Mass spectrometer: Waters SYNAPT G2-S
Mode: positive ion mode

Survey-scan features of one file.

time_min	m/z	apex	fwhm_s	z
5.18	163.977	7.5e2	11	-
5.18	189.018	6.9e2	12	-
5.18	141.066	5.6e2	18	-
5.18	685.204	4.4e2	10	-
5.18	181.133	4.4e2	6	-
5.18	153.139	4.3e2	5	-
5.19	108.011	1.7e3	15	-
5.19	273.005	7.3e2	12	-
5.19	212.103	7.2e2	8	-
5.19	473.932	6.0e2	10	1
5.19	684.198	5.1e2	14	-
5.19	398.021	4.7e2	11	-
5.21	273.074	1.4e3	4	-
5.21	128.018	5.4e2	17	-
5.21	293.062	5.3e2	16	-
5.23	495.926	6.6e2	5	-
5.23	143.030	6.1e2	13	-
5.23	204.134	5.5e2	7	-
5.24	332.955	1.6e3	3	-
5.24	148.004	6.1e2	4	-
5.26	349.964	2.0e3	3	-
5.26	316.981	2.0e3	4	-
5.26	398.984	1.4e3	3	-
5.26	644.991	1.4e3	3	-
5.26	136.940	1.0e3	4	-
5.26	411.162	1.0e3	6	-
5.26	300.945	9.9e2	4	-
5.26	211.068	9.8e2	7	-
5.26	411.007	8.2e2	8	-
5.26	190.023	7.3e2	3	-
5.28	329.006	2.4e3	8	1
5.28	120.966	2.3e3	8	-
5.28	247.003	2.1e3	8	1
5.28	493.012	1.9e3	10	1
5.28	261.081	1.4e3	5	-
5.28	508.988	1.1e3	8	-
5.28	262.980	1.1e3	11	-
5.28	531.979	8.3e2	9	-
5.28	603.958	7.5e2	3	-
5.28	590.988	7.4e2	8	-
